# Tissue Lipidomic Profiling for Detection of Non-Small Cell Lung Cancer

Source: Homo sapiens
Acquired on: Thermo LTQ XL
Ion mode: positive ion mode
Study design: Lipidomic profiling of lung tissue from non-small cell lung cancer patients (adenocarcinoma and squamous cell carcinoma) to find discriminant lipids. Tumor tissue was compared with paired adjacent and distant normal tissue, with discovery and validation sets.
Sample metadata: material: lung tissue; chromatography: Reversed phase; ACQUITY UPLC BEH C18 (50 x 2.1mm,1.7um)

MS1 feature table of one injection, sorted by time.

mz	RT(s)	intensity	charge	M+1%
211.686	928	7.3e5	-	-
1023.886	929	2.9e6	-	-
549.487	929	2.4e6	1	41
928.828	929	1.3e6	-	-
805.783	929	1.2e6	-	-
548.475	929	9.4e5	-	-
960.859	929	8.8e5	-	-
720.636	929	8.6e5	-	-
108.087	929	5.0e5	-	-
218.189	930	2.3e6	2	17
997.865	930	1.8e6	1	53
224.693	930	1.1e6	-	-
402.182	930	1.1e6	-	-
705.653	930	1.0e6	-	-
100.414	930	8.8e5	-	-
721.645	930	8.1e5	-	-
298.274	930	7.2e5	-	-
416.215	930	4.6e5	-	-
855.743	931	6.3e6	1	61
882.760	931	2.3e6	-	-
218.440	931	1.5e6	-	-
872.062	931	1.4e6	-	-
127.039	931	8.7e5	-	-
162.112	931	8.2e5	-	-
224.944	931	7.6e5	-	-
412.378	931	6.9e5	-	-
319.284	931	6.8e5	-	-
101.643	931	6.6e5	-	-
872.681	933	3.2e6	1	66
105.421	933	1.6e6	-	-
872.656	933	1.4e6	-	-
100.198	933	7.7e5	-	-
338.332	933	7.5e5	-	-
302.305	933	7.1e5	-	-
101.531	933	6.8e5	-	-
629.541	933	6.1e5	-	-
105.532	934	1.2e6	-	-
611.554	934	7.6e5	-	-
334.295	934	6.7e5	-	-
1002.833	935	6.4e6	1	65
953.755	935	2.6e6	1	54
1042.901	935	1.7e6	1	63
719.631	935	1.6e6	-	-
102.865	935	1.6e6	-	-
989.826	935	1.3e6	1	81
119.658	935	8.2e5	-	-
291.216	935	8.1e5	-	-
284.295	935	8.0e5	-	-
108.311	935	5.8e5	-	-
780.635	935	5.4e5	-	-
346.331	935	4.6e5	-	-
102.092	936	6.3e6	-	-
105.421	936	2.0e6	-	-
1026.843	936	1.9e6	-	-
1052.857	936	1.8e6	1	65
336.326	936	1.6e6	-	-
1058.925	936	9.6e5	-	-
158.154	936	7.9e5	-	-
613.570	936	7.1e5	-	-
875.657	936	7.1e5	-	-
344.228	936	6.1e5	-	-
912.799	937	5.0e6	-	-
102.754	937	4.0e6	-	-
938.813	937	2.3e6	-	-
1022.893	937	1.7e6	-	-
962.815	937	1.1e6	-	-
297.242	937	8.7e5	-	-
1090.912	937	7.9e5	-	-
722.507	937	7.6e5	-	-
1048.910	937	7.5e5	-	-
722.646	937	5.1e5	-	-
286.310	937	4.7e5	-	-
144.081	937	4.6e5	-	-
782.721	938	2.8e6	1	59
991.840	938	1.0e6	-	-
969.728	938	9.0e5	1	85
548.540	938	7.8e5	-	-
628.602	938	6.8e5	-	-
415.389	938	6.6e5	-	-
907.777	938	5.9e5	-	-
251.185	938	5.8e5	-	-
1045.879	938	5.7e5	-	-
452.321	940	4.4e6	-	-
966.844	940	2.9e6	-	-
105.645	940	1.4e6	-	-
205.068	940	8.4e5	-	-
1059.926	940	6.2e5	-	-
444.423	940	5.5e5	-	-
422.303	940	4.9e5	-	-
965.827	941	3.4e6	-	-
955.770	941	2.8e6	1	62
175.148	941	1.9e6	-	-
891.741	941	1.3e6	1	56
865.726	941	1.3e6	1	75
716.633	941	1.3e6	-	-
105.756	941	1.1e6	-	-
839.710	941	1.0e6	-	-
386.353	941	1.0e6	-	-
100.414	941	8.5e5	-	-
1081.887	941	7.7e5	-	-
145.101	941	5.7e5	-	-
144.138	941	5.6e5	-	-
808.737	942	5.2e6	1	55
102.754	942	5.1e6	-	-
945.729	942	4.0e6	1	64
102.866	942	3.5e6	-	-
671.573	942	2.7e6	1	68
1028.848	942	2.5e6	1	85
386.378	942	2.3e6	-	-
147.117	942	2.1e6	-	-
381.079	942	1.4e6	-	-
971.742	942	1.3e6	-	-
102.977	942	1.3e6	-	-
243.211	942	1.2e6	-	-
1054.862	942	9.0e5	-	-
932.806	942	8.2e5	-	-
133.101	942	7.4e5	-	-
271.242	942	6.9e5	-	-
680.479	943	7.9e6	1	48
665.459	943	3.7e6	-	-
1017.935	943	3.2e6	1	78
892.825	943	3.0e6	1	60
992.881	943	2.5e6	1	65
161.132	943	2.1e6	-	-
135.117	943	1.4e6	-	-
102.752	943	1.1e6	-	-
715.620	943	1.1e6	-	-
149.132	943	9.3e5	-	-
203.179	943	9.2e5	-	-
354.336	943	8.8e5	-	-
705.654	943	7.8e5	-	-
259.242	943	7.3e5	-	-
549.487	944	5.0e6	1	35
692.633	944	4.2e6	-	-
827.709	944	3.5e6	1	59
523.472	944	1.9e6	1	37
118.065	944	7.6e5	-	-
239.149	944	5.9e5	-	-
1051.915	945	3.6e6	1	80
100.310	945	2.5e6	-	-
453.325	945	1.2e6	-	-
843.683	945	9.7e5	-	-
100.197	947	2.2e6	-	-
225.197	947	1.4e6	-	-
212.189	947	9.5e5	-	-
910.857	947	9.4e5	-	-
765.641	947	8.7e5	-	-
869.699	948	5.0e6	1	53
857.758	948	4.8e6	-	-
100.311	948	4.1e6	-	-
218.693	948	3.0e6	-	-
883.772	948	2.1e6	-	-
875.903	948	1.8e6	-	-
218.944	948	1.7e6	-	-
236.149	948	1.0e6	-	-
101.867	948	8.5e5	-	-
100.638	948	7.9e5	-	-
100.421	948	7.4e5	-	-
225.448	948	6.9e5	-	-
100.750	948	6.3e5	-	-
101.869	948	6.3e5	-	-
739.628	948	5.7e5	-	-
136.062	948	5.4e5	-	-
1004.848	949	4.7e6	1	78
718.648	949	1.2e6	-	-
103.089	949	7.5e5	-	-
263.237	949	7.4e5	-	-
921.729	950	7.3e6	1	73
1025.899	950	2.6e6	-	-
884.840	950	1.1e6	-	-
629.546	950	7.7e5	-	-
186.044	952	7.1e5	-	-
1041.900	953	1.4e6	-	-
244.191	953	7.9e5	-	-
257.099	953	5.1e5	-	-
102.978	955	2.7e6	-	-
1050.925	955	1.9e6	-	-
103.090	955	1.6e6	-	-
1081.890	955	1.3e6	-	-
105.869	955	1.2e6	-	-
1048.940	955	9.6e5	-	-
1072.907	955	8.6e5	-	-
846.620	955	7.0e5	-	-
628.602	955	7.0e5	-	-
463.378	955	6.4e5	-	-
297.242	955	6.4e5	-	-
979.840	956	7.4e6	-	-
810.753	956	5.6e6	1	55
1074.919	956	2.9e6	-	-
893.757	956	1.7e6	-	-
994.876	956	1.2e6	-	-
841.724	956	1.1e6	-	-
631.621	956	1.1e6	-	-
105.980	956	9.3e5	-	-
1065.929	956	8.8e5	1	105
118.123	956	8.7e5	-	-
909.729	956	7.1e5	1	89
605.605	956	6.8e5	-	-
344.228	956	6.1e5	-	-
602.586	956	4.8e5	-	-
867.739	957	2.1e6	1	58
1042.900	957	1.0e6	1	104
883.713	957	8.6e5	-	-
748.542	957	8.0e5	-	-
1108.909	957	7.4e5	-	-
1056.878	957	6.3e5	-	-
563.503	957	6.2e5	-	-
764.573	957	6.1e5	-	-
736.542	957	5.8e5	-	-
967.844	958	2.6e6	-	-
908.807	958	2.3e6	1	73
957.787	958	2.0e6	1	82
1082.893	958	2.0e6	1	51
934.820	958	1.5e6	-	-
993.860	958	1.1e6	-	-
973.760	958	1.0e6	1	82
722.529	958	8.2e5	-	-
1117.959	958	8.1e5	1	101
734.568	958	7.6e5	-	-
992.854	958	6.6e5	-	-
813.684	958	6.6e5	-	-
983.802	958	6.1e5	-	-
931.771	959	7.5e6	1	71
947.745	959	3.2e6	1	58
968.859	959	3.1e6	1	71
103.090	959	2.8e6	-	-
882.792	959	2.2e6	1	61
721.648	959	2.1e6	1	61
1030.862	959	1.8e6	1	56
526.293	959	8.7e5	-	-
402.182	959	8.5e5	-	-
576.571	959	6.1e5	-	-
444.424	959	5.6e5	-	-
100.311	960	5.8e6	-	-
1058.927	960	2.2e6	-	-
100.533	960	1.2e6	-	-
1023.887	960	7.6e5	-	-
100.423	962	7.8e6	-	-
1079.945	962	4.4e6	1	59
100.421	962	1.7e6	-	-
886.857	962	1.6e6	1	71
175.148	962	7.3e5	-	-
338.332	962	7.3e5	-	-
343.295	962	7.1e5	-	-
298.274	963	1.0e6	-	-
634.540	963	8.4e5	-	-
100.862	963	7.6e5	-	-
980.850	964	7.5e6	1	60
944.862	964	7.5e6	-	-
872.718	964	3.6e6	1	33
100.535	964	3.3e6	-	-
219.197	964	1.7e6	-	-
860.841	964	1.5e6	1	39
219.448	964	1.2e6	-	-
103.314	964	1.1e6	-	-
386.378	964	1.0e6	-	-
140.068	964	9.2e5	-	-
212.693	964	9.2e5	-	-
147.117	964	8.9e5	-	-
877.497	964	8.9e5	-	-
161.132	964	8.1e5	-	-
100.646	964	7.2e5	-	-
876.090	964	6.9e5	-	-
101.979	964	4.9e5	-	-
100.974	964	4.8e5	-	-
943.847	965	6.8e6	-	-
923.744	965	6.3e6	1	68
1053.929	965	2.5e6	1	62
912.872	965	2.0e6	1	81
668.633	965	1.9e6	-	-
225.701	965	9.3e5	-	-
428.337	965	9.2e5	-	-
149.132	965	6.2e5	-	-
830.728	966	3.6e6	-	-
876.711	966	2.2e6	-	-
884.805	966	1.9e6	1	74
871.713	967	5.2e6	-	-
1006.864	967	3.7e6	1	63
413.341	967	2.4e6	-	-
960.890	967	2.3e6	1	72
858.790	967	1.9e6	-	-
934.788	967	1.7e6	-	-
103.202	967	1.5e6	-	-
724.526	967	1.4e6	1	52
415.357	967	1.3e6	-	-
135.117	967	6.2e5	-	-
1025.903	969	5.9e6	1	77
1065.895	969	1.8e6	1	80
970.878	969	1.8e6	-	-
117.881	969	1.5e6	-	-
949.757	969	1.3e6	-	-
117.992	969	1.2e6	-	-
611.555	969	1.0e6	-	-
100.862	969	6.1e5	-	-
186.044	969	5.5e5	-	-
117.990	969	5.3e5	-	-
136.087	969	4.8e5	-	-
133.101	969	4.6e5	-	-
104.107	969	4.5e5	-	-
829.725	970	5.7e6	-	-
845.699	970	2.2e6	1	65
831.732	970	1.3e6	-	-
1095.980	970	7.9e5	-	-
122.071	970	7.0e5	-	-
985.816	970	7.0e5	-	-
1030.870	970	6.0e5	-	-
1050.926	970	5.6e5	-	-
1081.874	970	5.1e5	-	-
222.133	970	4.7e5	-	-
630.618	971	3.0e6	1	45
612.557	971	7.2e5	-	-
106.093	971	5.9e5	-	-
933.785	972	2.9e6	-	-
860.806	972	1.7e6	1	61
834.789	972	1.2e6	1	62
591.535	972	7.1e5	-	-
920.719	972	6.1e5	-	-
604.602	973	2.0e6	1	40
895.770	973	1.8e6	-	-
959.802	973	1.5e6	1	57
869.756	973	1.5e6	-	-
843.741	973	9.9e5	-	-
994.867	973	7.8e5	1	95
734.568	973	7.7e5	-	-
975.776	973	6.1e5	-	-
628.537	973	6.1e5	-	-
401.341	973	5.2e5	-	-
910.821	974	2.2e6	1	58
936.838	974	7.1e5	-	-
919.713	974	6.1e5	-	-
990.935	974	4.8e5	-	-
526.292	975	8.1e5	-	-
870.704	975	5.2e5	-	-
903.741	977	1.2e6	1	72
444.407	977	7.5e5	-	-
929.756	977	7.3e5	-	-
851.707	977	7.2e5	-	-
486.390	977	6.6e5	-	-
103.314	977	5.8e5	-	-
894.702	977	5.3e5	-	-
530.324	978	1.2e6	-	-
878.729	978	1.1e6	-	-
996.893	978	4.8e5	-	-
914.887	979	1.8e6	1	53
972.894	979	1.6e6	1	70
912.836	979	1.5e6	-	-
790.558	979	1.1e6	-	-
951.774	979	1.0e6	-	-
1034.899	979	7.4e5	-	-
961.816	979	6.2e5	-	-
1096.985	979	5.2e5	-	-
605.550	980	6.5e6	1	40
100.536	980	6.5e6	-	-
919.850	980	6.3e6	-	-
925.759	980	5.7e6	1	63
946.879	980	5.4e6	1	65
945.861	980	5.2e6	-	-
100.647	980	4.4e6	-	-
1008.880	980	3.7e6	1	73
888.872	980	2.4e6	1	61
935.801	980	2.4e6	1	51
1081.960	980	2.3e6	1	62
103.426	980	1.3e6	-	-
971.880	980	1.1e6	-	-
100.645	980	8.3e5	-	-
870.862	980	6.0e5	-	-
101.086	980	5.5e5	-	-
343.295	980	5.3e5	-	-
631.566	980	4.7e5	-	-
956.861	981	6.8e6	1	67
920.861	981	6.3e6	1	61
899.743	981	5.2e6	1	58
982.866	981	4.4e6	1	56
618.618	981	1.1e6	-	-
938.851	981	9.7e5	1	63
496.339	981	8.7e5	-	-
103.538	981	7.1e5	-	-
183.080	981	4.9e5	-	-
579.534	982	7.1e6	1	35
102.092	982	6.3e6	-	-
752.558	982	2.5e6	1	42
886.821	982	1.3e6	1	55
913.839	982	9.8e5	-	-
1035.901	982	6.8e5	-	-
149.132	982	4.5e5	-	-
502.292	984	5.6e6	1	29
893.833	984	4.8e6	-	-
894.846	984	4.5e6	1	53
873.729	984	3.5e6	1	56
794.561	984	5.3e5	-	-
132.102	984	4.8e5	-	-
480.308	985	2.1e6	1	33
702.542	985	1.5e6	1	34
640.675	985	6.5e5	-	-
998.904	985	4.9e5	-	-
327.078	985	4.9e5	-	-
101.096	986	1.0e6	-	-
868.822	986	6.7e5	-	-
1058.926	987	3.8e6	1	74
862.821	987	2.6e6	1	49
